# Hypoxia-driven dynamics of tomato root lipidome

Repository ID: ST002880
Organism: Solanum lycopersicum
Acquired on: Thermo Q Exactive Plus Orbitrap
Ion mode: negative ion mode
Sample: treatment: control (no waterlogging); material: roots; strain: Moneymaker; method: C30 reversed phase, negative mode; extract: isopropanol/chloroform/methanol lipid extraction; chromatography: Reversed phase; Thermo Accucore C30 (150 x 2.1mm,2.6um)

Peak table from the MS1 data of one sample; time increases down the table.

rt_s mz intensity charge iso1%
2304 157.011 9.2e4 - -
2304 583.137 8.0e4 - -
2304 130.956 7.7e4 - -
2304 371.901 6.5e4 - -
2304 142.995 5.9e4 - -
2306 195.992 3.4e5 - -
2306 260.916 3.1e5 - -
2306 262.912 1.2e5 - -
2306 164.947 9.3e4 - -
2306 329.902 8.3e4 - -
2306 230.986 7.9e4 - -
2307 157.900 4.6e5 - -
2307 280.899 2.6e5 - -
2307 118.931 2.4e5 - -
2307 261.914 2.2e5 - -
2307 226.963 1.8e5 - -
2307 116.886 1.7e5 - -
2307 159.982 1.1e5 - -
2307 629.127 8.0e4 - -
2309 242.906 6.1e5 - -
2309 134.921 3.3e5 - -
2309 101.923 3.3e5 - -
2309 328.810 2.7e5 - -
2309 275.896 2.3e5 - -
2309 176.912 2.3e5 - -
2309 128.927 1.9e5 - -
2309 115.915 1.9e5 - -
2309 160.990 1.8e5 - -
2309 161.918 1.5e5 - -
2309 116.923 1.3e5 - -
2309 243.906 1.2e5 - -
2309 150.889 1.2e5 - -
2309 260.844 1.1e5 - -
2309 272.901 9.8e4 - -
2309 276.894 7.7e4 - -
2309 116.933 7.3e4 - -
2309 158.923 6.4e4 - -
2309 202.928 5.9e4 - -
2309 240.911 5.7e4 - -
2310 333.856 6.3e5 - -
2310 162.892 5.8e5 - -
2310 130.928 5.6e5 - -
2310 188.887 5.2e5 - -
2310 330.857 5.2e5 - -
2310 256.906 4.4e5 - -
2310 335.856 4.2e5 - -
2310 200.851 3.9e5 - -
2310 160.892 3.8e5 - -
2310 332.855 3.5e5 - -
2310 198.864 3.4e5 - -
2310 189.888 3.0e5 - -
2310 164.895 2.4e5 - -
2310 115.960 2.3e5 1 11
2310 116.968 2.1e5 - -
2310 202.857 2.0e5 - -
2310 246.824 2.0e5 - -
2310 240.825 1.2e5 - -
2310 351.907 1.1e5 - -
2310 144.916 1.1e5 - -
2310 371.886 9.7e4 - -
2310 158.968 9.5e4 - -
2310 159.039 9.5e4 - -
2310 248.826 7.6e4 - -
2310 144.959 6.7e4 - -
2310 117.931 6.5e4 - -
2310 119.933 6.4e4 - -
2310 191.883 5.8e4 - -
2312 334.855 6.2e5 - -
2312 187.888 5.0e5 - -
2312 184.889 4.9e5 - -
2312 159.893 3.6e5 - -
2312 156.894 3.5e5 - -
2312 192.890 3.2e5 - -
2312 186.887 3.1e5 - -
2312 236.083 2.8e5 - -
2312 102.931 2.5e5 - -
2312 235.085 2.5e5 - -
2312 161.893 2.3e5 - -
2312 115.924 2.1e5 - -
2312 115.880 1.5e5 - -
2312 115.923 1.5e5 - -
2312 243.824 1.4e5 - -
2312 116.887 1.2e5 - -
2312 161.885 1.1e5 - -
2312 146.897 1.1e5 - -
2312 115.941 1.0e5 - -
2312 229.854 1.0e5 - -
2312 237.080 9.2e4 - -
2312 115.925 8.4e4 - -
2312 155.886 7.5e4 - -
2312 132.927 7.4e4 - -
2312 194.883 7.2e4 - -
2312 390.871 6.1e4 - -
2312 158.911 5.8e4 - -
2312 287.866 5.7e4 - -
2312 101.023 5.7e4 - -
2314 228.854 3.2e5 - -
2314 260.899 2.8e5 - -
2314 148.938 2.6e5 - -
2314 117.924 2.5e5 - -
2314 101.940 1.9e5 - -
2314 193.931 1.5e5 - -
2314 244.823 1.2e5 - -
2314 144.928 1.2e5 - -
2314 144.979 1.2e5 - -
2314 214.859 1.1e5 - -
2314 245.849 9.2e4 - -
2314 300.784 8.6e4 - -
2314 193.027 8.3e4 - -
2314 245.824 7.6e4 - -
2314 132.927 7.6e4 - -
2314 307.881 7.3e4 - -
2314 295.006 7.2e4 - -
2314 158.982 7.0e4 - -
2314 194.878 6.7e4 - -
2314 143.898 6.4e4 - -
2314 132.917 6.4e4 - -
2314 144.897 6.1e4 - -
2314 159.884 6.1e4 - -
2314 199.883 5.9e4 - -
2314 305.897 5.9e4 - -
2315 115.915 2.0e5 - -
2315 144.916 1.3e5 - -
2315 196.878 1.1e5 - -
2315 358.826 1.1e5 1 35
2315 132.979 7.9e4 - -
2315 242.823 7.4e4 - -
2315 158.885 6.2e4 - -
2315 132.971 6.1e4 - -
2315 179.983 5.8e4 - -
2315 209.849 5.7e4 - -
2315 161.913 5.6e4 - -
2317 134.921 2.9e5 - -
2317 214.909 7.0e4 - -
2317 196.885 6.6e4 - -
2318 115.878 1.8e5 - -
2318 116.924 1.4e5 - -
2318 144.928 1.2e5 - -
2318 203.936 6.2e4 - -
2320 147.920 5.5e5 - -
2320 217.854 2.4e5 - -
2321 234.820 8.1e4 - -
2323 134.921 2.5e5 - -
2323 362.876 1.7e5 - -
2326 289.847 5.7e4 - -
2329 146.922 5.2e5 - -
2331 115.961 1.0e5 - -
2333 158.968 5.7e4 - -
2333 112.980 5.6e4 - -
2333 132.917 5.6e4 - -
2334 115.879 1.8e5 - -
2334 127.039 6.8e4 - -
2336 293.870 7.7e4 - -
2342 112.998 6.9e4 - -
2344 189.007 1.2e5 - -
2347 144.928 1.1e5 - -
2347 323.885 6.9e4 - -
2349 116.924 1.1e5 - -
2349 158.892 1.0e5 - -
2350 115.915 1.5e5 - -
2352 101.932 6.5e5 - -
2352 178.948 7.8e4 - -
2352 103.930 7.0e4 - -
2352 203.883 5.9e4 - -
2353 144.917 9.4e4 - -
2358 158.892 9.6e4 - -
2358 144.980 8.8e4 - -
2360 200.884 6.2e4 - -
2361 116.969 8.3e4 - -
2361 112.998 5.7e4 - -
2363 193.931 1.1e5 - -
2363 144.867 8.2e4 - -
2364 115.879 1.5e5 - -
2364 204.882 6.6e4 - -
2368 158.892 8.8e4 - -
2369 115.960 1.6e5 1 15
2369 116.923 1.1e5 - -
2372 101.932 6.5e5 - -
2372 100.925 4.8e5 - -
2372 189.931 1.2e5 - -
2375 158.892 9.0e4 - -
2379 116.969 8.6e4 - -
2379 115.926 6.8e4 - -
2379 158.968 5.6e4 - -
2380 115.915 1.7e5 - -
2384 144.980 9.1e4 - -
2386 148.938 1.9e5 - -
2386 115.916 1.7e5 - -
2386 116.924 1.2e5 - -
2386 144.918 1.1e5 - -
2391 112.998 6.4e4 - -
2394 116.924 1.2e5 - -
2397 115.915 1.8e5 - -
2397 144.916 1.1e5 - -
2398 118.931 1.1e5 - -
2400 100.925 4.9e5 - -
2400 115.959 1.5e5 - -
2400 314.861 6.8e4 - -
2405 152.977 6.8e4 - -
2407 132.917 5.6e4 - -
